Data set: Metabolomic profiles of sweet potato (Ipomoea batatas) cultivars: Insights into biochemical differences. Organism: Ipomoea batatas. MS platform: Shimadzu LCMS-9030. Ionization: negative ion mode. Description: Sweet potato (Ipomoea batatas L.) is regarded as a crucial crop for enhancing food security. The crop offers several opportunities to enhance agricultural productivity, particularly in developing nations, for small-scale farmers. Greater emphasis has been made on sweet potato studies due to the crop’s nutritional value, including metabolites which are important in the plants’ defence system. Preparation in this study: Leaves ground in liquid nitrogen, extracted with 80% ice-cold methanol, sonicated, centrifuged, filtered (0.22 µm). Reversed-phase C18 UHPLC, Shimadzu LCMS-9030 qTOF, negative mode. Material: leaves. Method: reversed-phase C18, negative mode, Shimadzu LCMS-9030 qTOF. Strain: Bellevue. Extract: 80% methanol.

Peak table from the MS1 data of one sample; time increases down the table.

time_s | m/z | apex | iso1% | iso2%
469 | 548.411 | 9.4e2 | - | -
469 | 651.216 | 9.1e2 | - | -
469 | 505.211 | 1.9e3 | - | -
469 | 355.159 | 1.9e3 | - | -
469 | 601.187 | 1.8e3 | 51 | -
469 | 985.483 | 1.4e3 | - | -
469 | 446.004 | 1.0e3 | - | -
469 | 507.209 | 9.2e2 | - | -
469 | 445.349 | 2.4e3 | - | -
469 | 449.368 | 1.7e3 | - | -
469 | 582.430 | 1.5e3 | - | -
469 | 445.552 | 1.1e3 | - | -
469 | 567.211 | 1.2e3 | - | -
469 | 445.130 | 1.0e3 | - | -
469 | 445.179 | 9.4e2 | - | -
470 | 883.513 | 1.7e3 | - | -
470 | 615.166 | 1.4e3 | - | -
470 | 551.180 | 9.0e2 | - | -
470 | 548.115 | 1.1e3 | - | -
470 | 572.119 | 1.0e3 | - | -
470 | 546.178 | 2.5e3 | - | -
470 | 564.170 | 1.0e3 | - | -
470 | 931.534 | 1.7e3 | 54 | -
470 | 445.564 | 1.5e3 | - | -
470 | 449.392 | 1.7e3 | - | -
470 | 517.246 | 1.2e3 | - | -
470 | 445.727 | 1.1e3 | - | -
471 | 857.499 | 1.2e3 | - | -
471 | 547.406 | 1.0e3 | - | -
471 | 449.119 | 2.8e3 | - | -
471 | 995.567 | 1.8e3 | 60 | -
471 | 895.684 | 1.6e3 | - | -
471 | 444.500 | 1.2e3 | - | -
471 | 445.448 | 9.5e2 | - | -
471 | 917.655 | 9.0e2 | - | -
471 | 581.427 | 1.9e3 | - | -
471 | 578.220 | 1.3e3 | - | -
471 | 445.830 | 9.8e2 | - | -
471 | 884.517 | 9.3e2 | - | -
471 | 445.604 | 9.2e2 | - | -
471 | 547.680 | 8.7e2 | - | -
471 | 444.103 | 1.1e3 | - | -
471 | 445.864 | 8.9e2 | - | -
472 | 449.599 | 3.2e3 | - | -
472 | 978.436 | 2.2e3 | - | -
472 | 546.234 | 1.2e3 | - | -
472 | 281.240 | 9.9e2 | - | -
472 | 421.360 | 3.2e3 | - | -
472 | 450.171 | 1.3e3 | 59 | -
472 | 450.540 | 1.1e3 | - | -
472 | 445.913 | 1.0e3 | - | -
472 | 548.693 | 9.0e2 | - | -
472 | 450.005 | 1.1e3 | - | -
472 | 444.592 | 1.0e3 | - | -
472 | 446.970 | 1.0e3 | - | -
472 | 449.804 | 1.3e3 | - | -
472 | 445.460 | 1.3e3 | - | -
472 | 445.194 | 1.1e3 | - | -
472 | 581.465 | 1.0e3 | - | -
472 | 421.430 | 9.9e2 | - | -
473 | 448.887 | 2.5e3 | 99 | -
473 | 449.567 | 2.0e3 | 54 | -
473 | 979.440 | 1.6e3 | - | -
473 | 581.200 | 1.6e3 | - | -
473 | 653.303 | 1.1e3 | - | -
473 | 280.237 | 3.6e3 | - | -
473 | 445.321 | 1.8e3 | - | -
473 | 450.500 | 1.0e3 | - | -
473 | 444.810 | 1.0e3 | - | -
473 | 547.799 | 9.4e2 | - | -
473 | 581.413 | 9.0e2 | - | -
473 | 447.944 | 3.7e3 | - | -
473 | 448.857 | 3.2e3 | - | -
473 | 445.345 | 2.8e3 | - | -
473 | 550.182 | 2.2e3 | - | -
473 | 448.991 | 2.1e3 | 63 | -
473 | 445.421 | 1.7e3 | - | -
473 | 444.998 | 1.7e3 | - | -
473 | 446.923 | 1.3e3 | - | -
473 | 450.590 | 1.1e3 | - | -
473 | 422.342 | 9.6e2 | - | -
473 | 446.865 | 9.1e2 | - | -
473 | 448.487 | 2.3e3 | - | -
473 | 448.915 | 2.1e3 | - | -
473 | 445.573 | 1.6e3 | - | -
473 | 547.423 | 1.3e3 | - | -
473 | 450.644 | 1.1e3 | - | -
473 | 451.054 | 9.7e2 | - | -
473 | 421.810 | 9.4e2 | - | -
474 | 450.036 | 1.5e3 | - | -
474 | 449.544 | 1.4e3 | - | -
474 | 422.327 | 1.1e3 | - | -
474 | 451.021 | 9.7e2 | - | -
474 | 451.485 | 8.8e2 | - | -
474 | 449.661 | 2.8e3 | - | -
474 | 449.778 | 1.8e3 | - | -
474 | 581.436 | 1.6e3 | - | -
474 | 450.104 | 1.6e3 | 33 | -
474 | 443.894 | 9.2e2 | - | -
474 | 919.502 | 3.5e3 | 27 | -
